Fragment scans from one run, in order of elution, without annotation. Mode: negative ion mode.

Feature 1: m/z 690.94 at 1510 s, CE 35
strong (>30%): 663.63 684.28
medium (5-30%): 629.97 644.94 672.28

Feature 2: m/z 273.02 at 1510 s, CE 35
strong (>30%): 227.04
medium (5-30%): 180.88
weak (<5%): 255.10 257.93

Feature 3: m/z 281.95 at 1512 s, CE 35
strong (>30%): 235.91
medium (5-30%): 245.89
weak (<5%): 237.94

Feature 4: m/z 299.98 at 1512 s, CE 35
strong (>30%): 254.16
medium (5-30%): 253.05
weak (<5%): 227.89 281.48 282.08

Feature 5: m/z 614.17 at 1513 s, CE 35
strong (>30%): 595.99
medium (5-30%): 385.04 482.93 490.93 546.97 568.15 568.79 577.51 590.87 598.23

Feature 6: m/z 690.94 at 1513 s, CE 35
strong (>30%): 431.13 642.84 644.99 655.02 658.48 663.94 673.41 682.98 690.98
medium (5-30%): 626.87

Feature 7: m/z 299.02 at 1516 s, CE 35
strong (>30%): 253.03
weak (<5%): 207.02 281.07

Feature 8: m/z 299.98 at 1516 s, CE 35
strong (>30%): 254.16
medium (5-30%): 253.03 255.87 281.93
weak (<5%): 208.17

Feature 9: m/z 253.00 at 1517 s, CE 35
strong (>30%): 206.95

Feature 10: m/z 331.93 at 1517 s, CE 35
strong (>30%): 285.93
medium (5-30%): 239.90 309.04 313.76

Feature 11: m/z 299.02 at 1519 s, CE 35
strong (>30%): 253.03

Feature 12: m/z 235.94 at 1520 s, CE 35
strong (>30%): 145.94 191.97 220.95
medium (5-30%): 147.95
weak (<5%): 190.15

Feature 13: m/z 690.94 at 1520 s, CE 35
strong (>30%): 521.49 644.80 646.01 672.18 672.95
medium (5-30%): 458.95 646.74 667.07

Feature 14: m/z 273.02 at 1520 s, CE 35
strong (>30%): 227.07
medium (5-30%): 258.05
weak (<5%): 180.94 255.15

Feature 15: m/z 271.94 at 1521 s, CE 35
strong (>30%): 225.96 257.01
medium (5-30%): 236.09 253.99
weak (<5%): 255.05

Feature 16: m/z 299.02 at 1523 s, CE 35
strong (>30%): 253.00

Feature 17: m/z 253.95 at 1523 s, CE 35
strong (>30%): 207.08 208.03 217.85 235.97
medium (5-30%): 164.25 209.87 215.89 237.02
weak (<5%): 94.99 157.79 225.79 239.05

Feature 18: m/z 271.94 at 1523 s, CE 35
strong (>30%): 226.01 256.93
medium (5-30%): 235.96 254.02

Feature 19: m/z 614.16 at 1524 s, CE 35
strong (>30%): 540.62 567.67 595.77 607.24

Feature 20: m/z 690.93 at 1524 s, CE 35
strong (>30%): 593.35 623.06 638.66 644.88 645.78
medium (5-30%): 632.83 648.03 654.38 656.50 682.50

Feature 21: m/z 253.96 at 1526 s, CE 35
strong (>30%): 207.10 208.04 235.88
medium (5-30%): 209.69 215.94 217.89
weak (<5%): 239.02

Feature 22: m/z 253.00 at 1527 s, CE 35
strong (>30%): 207.06

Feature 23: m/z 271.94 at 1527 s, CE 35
strong (>30%): 257.01
medium (5-30%): 226.08 235.98 253.98
weak (<5%): 255.04

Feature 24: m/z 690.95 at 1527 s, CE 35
strong (>30%): 672.99 681.03
medium (5-30%): 341.39 602.73 654.26 654.99 662.15 664.75 682.22
weak (<5%): 675.82

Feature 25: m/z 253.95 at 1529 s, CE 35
strong (>30%): 207.11 207.96 217.88 236.06
medium (5-30%): 210.09 215.94 238.98

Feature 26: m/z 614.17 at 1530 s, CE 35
strong (>30%): 570.34 596.15 599.92 606.34
medium (5-30%): 461.71 505.89 568.97 584.94 590.83 596.96 613.79

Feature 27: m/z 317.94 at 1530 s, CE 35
strong (>30%): 272.05
medium (5-30%): 225.99 273.90 300.01
weak (<5%): 279.92

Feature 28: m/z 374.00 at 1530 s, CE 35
strong (>30%): 281.97 328.04
medium (5-30%): 283.91 311.90 355.88
weak (<5%): 305.88 364.81

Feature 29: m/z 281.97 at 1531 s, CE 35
strong (>30%): 235.94
weak (<5%): 237.89

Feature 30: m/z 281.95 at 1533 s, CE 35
strong (>30%): 235.97
medium (5-30%): 245.99
weak (<5%): 237.96

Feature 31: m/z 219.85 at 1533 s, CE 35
strong (>30%): 201.78 204.85
medium (5-30%): 175.80

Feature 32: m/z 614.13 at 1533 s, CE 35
strong (>30%): 595.78 604.00 604.77
medium (5-30%): 279.42 518.09 523.95 567.74 568.86 570.05 577.94

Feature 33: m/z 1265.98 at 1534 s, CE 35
strong (>30%): 1105.99 1130.18

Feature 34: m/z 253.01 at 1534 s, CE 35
strong (>30%): 206.99
weak (<5%): 208.99

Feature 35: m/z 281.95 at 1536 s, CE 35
strong (>30%): 235.92
weak (<5%): 237.94 245.91

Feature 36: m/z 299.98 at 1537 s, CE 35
strong (>30%): 254.06
medium (5-30%): 253.16 281.98
weak (<5%): 207.03 255.17 255.88

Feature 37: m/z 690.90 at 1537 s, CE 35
strong (>30%): 487.31 607.97 644.70 649.54 673.50
medium (5-30%): 627.02 633.69 634.88 646.54 655.19 662.31

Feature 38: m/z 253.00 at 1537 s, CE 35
strong (>30%): 207.06

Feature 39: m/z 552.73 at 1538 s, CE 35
strong (>30%): 488.03 507.14 509.25 529.47 534.94
medium (5-30%): 408.93 481.09

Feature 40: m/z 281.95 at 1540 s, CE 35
strong (>30%): 235.90
weak (<5%): 237.84 263.87

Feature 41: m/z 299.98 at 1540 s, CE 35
strong (>30%): 254.04
medium (5-30%): 253.00 255.82
weak (<5%): 231.88 282.11

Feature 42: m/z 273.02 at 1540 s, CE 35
strong (>30%): 227.08
medium (5-30%): 257.94
weak (<5%): 180.94 228.88

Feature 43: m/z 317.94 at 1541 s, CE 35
strong (>30%): 271.97
medium (5-30%): 221.89 225.87 299.10 300.07
weak (<5%): 254.89 273.83

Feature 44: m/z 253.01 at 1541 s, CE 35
strong (>30%): 207.04

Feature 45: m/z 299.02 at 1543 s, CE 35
strong (>30%): 253.10

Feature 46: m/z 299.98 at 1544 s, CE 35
strong (>30%): 254.10
medium (5-30%): 253.17
weak (<5%): 263.94

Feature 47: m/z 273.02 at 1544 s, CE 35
strong (>30%): 227.06
medium (5-30%): 180.98
weak (<5%): 254.97 257.94 259.09

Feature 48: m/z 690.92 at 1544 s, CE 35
strong (>30%): 602.98 606.85 644.91 668.64
medium (5-30%): 484.78 605.86 631.38 647.96

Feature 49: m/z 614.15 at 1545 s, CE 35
strong (>30%): 366.26 535.48 551.25 599.00
medium (5-30%): 550.27 567.52 569.64 605.49 612.07

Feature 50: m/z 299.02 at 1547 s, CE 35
strong (>30%): 253.04

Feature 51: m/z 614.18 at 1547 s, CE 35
strong (>30%): 468.37 517.99 556.38 560.37 567.55 584.76 596.05
medium (5-30%): 545.83 587.57 595.11 597.12

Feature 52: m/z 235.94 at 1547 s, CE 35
strong (>30%): 145.88 191.89 220.90
medium (5-30%): 147.89

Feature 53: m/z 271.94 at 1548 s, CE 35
strong (>30%): 225.95 235.94 253.81 256.91
medium (5-30%): 255.09

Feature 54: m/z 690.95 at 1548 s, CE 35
strong (>30%): 667.32
medium (5-30%): 644.62 672.71 690.77

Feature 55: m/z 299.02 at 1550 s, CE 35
strong (>30%): 253.05

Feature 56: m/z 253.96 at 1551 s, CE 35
strong (>30%): 207.99 217.86 236.04
medium (5-30%): 207.14 215.90
weak (<5%): 210.07 238.99

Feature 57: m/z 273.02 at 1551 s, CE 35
strong (>30%): 227.08
medium (5-30%): 237.10 257.89
weak (<5%): 181.01 228.94

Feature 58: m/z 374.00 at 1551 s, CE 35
strong (>30%): 282.06 327.98
medium (5-30%): 306.04 329.83 355.86
weak (<5%): 285.99 299.79 357.15 359.15

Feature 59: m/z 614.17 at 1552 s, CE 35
strong (>30%): 277.94 514.63 517.97 526.01 540.82 567.76 568.86 583.99 596.17 606.08
medium (5-30%): 495.88 501.54

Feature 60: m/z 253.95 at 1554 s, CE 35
strong (>30%): 207.03 208.10 215.99 217.89 236.02
medium (5-30%): 210.05

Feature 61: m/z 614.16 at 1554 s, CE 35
strong (>30%): 320.90 567.73 569.88 586.82 596.60
medium (5-30%): 439.73 524.03 549.89

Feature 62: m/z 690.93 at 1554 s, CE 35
strong (>30%): 561.47 644.49 672.80
medium (5-30%): 542.95 556.59 562.81 645.26 646.84 663.64

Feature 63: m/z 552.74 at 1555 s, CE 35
strong (>30%): 509.50 519.24 529.22 534.24 534.95
medium (5-30%): 507.25 508.36 528.20

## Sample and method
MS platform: LTQ-FT (Thermo Fisher Scientific)
Run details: a blank or control run
Study: LC-MS analysis of parsley
